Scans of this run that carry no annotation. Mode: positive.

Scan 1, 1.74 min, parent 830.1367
<15%: 211.0968, 207.0988, 580.8622, 643.0085, 404.0182, 513.9125, 600.1321, 638.9398, 660.9731, 382.0069, 411.1376, 741.3179, 450.0533, 210.1178, 725.1789, 613.9854, 211.1278, 211.0530, 391.1708. 15-50%: 645.0143. >50%: 209.1140, 644.0115.

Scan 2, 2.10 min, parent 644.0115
<15%: 603.0320, 446.9125, 221.0965, 517.1496, 394.9668, 588.2062, 352.9470, 241.0540, 639.9177, 524.1226, 190.9998, 562.0054, 313.8188, 602.9698, 405.9507, 355.8894, 607.4093, 125.9925, 594.0125, 602.1553. 15-50%: 602.0207. >50%: 644.0136.

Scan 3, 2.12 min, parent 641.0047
<15%: 183.0353, 557.1243, 473.1059, 620.0071, 540.0147, 234.0050, 395.0924, 526.0408, 353.0428, 562.0198, 533.9624, 631.4985, 294.3108, 637.9410, 637.9096. 15-50%: 640.9976, 603.0174, 582.0231, 630.9910, 310.1534. >50%: 602.0226.

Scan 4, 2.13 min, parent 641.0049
<15%: 603.2189, 594.1118, 234.0180, 461.1606, 369.0960, 580.1722, 372.1679, 519.1632, 396.1374, 592.1705, 601.6967, 602.9778, 519.0152, 474.0012, 631.0117, 521.1666, 389.1725. 15-50%: 582.0002, 455.0938, 622.0234, 332.9294. >50%: 602.0221.

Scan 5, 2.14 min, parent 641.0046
<15%: 384.0844, 383.1206, 582.0441, 606.9894, 511.2221, 357.1322, 387.0339, 461.1749, 621.9882, 351.3759, 371.2224, 435.9895, 538.0203, 359.4461, 601.4019, 604.0109. 15-50%: 603.0345, 620.2593, 602.1235, 331.0031, 504.2462. >50%: 602.0248.

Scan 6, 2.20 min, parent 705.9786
<15%: 497.5270, 385.0178, 336.0026, 582.1906, 391.1134, 623.0063, 465.8830, 681.0111, 306.9847, 538.0220, 522.5792, 276.0637, 301.0766, 451.0556, 539.9849, 661.9587, 685.9668. 15-50%: 602.0203, 582.0100, 583.0222, 644.0159. >50%: 705.9792.

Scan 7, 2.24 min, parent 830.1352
<15%: 708.4630, 213.0034, 314.9692, 536.4648, 679.0969, 563.0070, 577.0228, 456.9858, 294.1310, 596.0535, 241.0925, 206.0426, 207.0653, 739.0576, 209.0226, 337.1609, 628.0470, 736.9061, 645.0276, 673.9565. >50%: 209.1144, 644.0007.

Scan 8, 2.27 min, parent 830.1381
<15%: 207.0965, 211.1447, 558.0576, 211.1046, 565.9833, 602.0233, 647.2103, 414.0471, 542.5903, 345.9780, 548.0765, 644.9577, 496.0289, 677.8659, 703.0316, 607.1864, 287.1391. 15-50%: 209.1103, 206.0777, 281.0503, 408.0999. >50%: 644.0206.

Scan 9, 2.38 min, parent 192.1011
<15%: 108.0784, 149.0828, 190.1598, 164.0685, 140.9933, 107.0699, 163.0555. 15-50%: 150.0893, 134.0573, 151.0945. >50%: 192.0993.

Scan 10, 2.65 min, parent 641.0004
<15%: 477.0531, 601.9669, 392.1487, 293.0970, 299.0422, 358.0896, 483.9973, 556.9844, 373.1864, 383.1528, 412.0110, 547.1861. 15-50%: 244.9225, 307.9894, 639.2622, 300.9910, 488.4465, 638.2321, 603.0492, 328.1505, 381.0434. >50%: 602.0297.

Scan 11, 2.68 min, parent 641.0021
15-50%: 409.1001, 280.1133, 207.1343, 496.1155, 365.1268, 502.0064, 353.1481, 495.4348, 630.9908, 268.1192, 287.0203, 255.1322, 412.1676, 410.2212, 209.0783, 386.2012, 369.1011, 392.1730, 305.0651, 419.0528. >50%: 602.0193, 603.0293.

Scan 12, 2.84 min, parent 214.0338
<15%: 165.0038, 115.0496, 183.0153, 129.0127, 110.0637, 178.0191, 133.1006, 105.0694, 149.0000, 155.0547, 184.1096, 166.0149, 153.0892, 109.0593, 165.9978, 201.0542. 15-50%: 200.0143, 120.0021, 109.0746, 196.0209. >50%: 164.0001, 182.0104.

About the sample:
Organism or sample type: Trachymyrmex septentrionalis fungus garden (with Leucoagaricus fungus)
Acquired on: maXis
This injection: method: UPLC C18 reversed phase, maXis Q-TOF, ESI positive; extract: dichloromethane-methanol 2:1; health: healthy; material: fungus garden; latitude and longitude as deposited: 34.58 N, 78.45 W; setting: North Carolina (colony collection site)
Study: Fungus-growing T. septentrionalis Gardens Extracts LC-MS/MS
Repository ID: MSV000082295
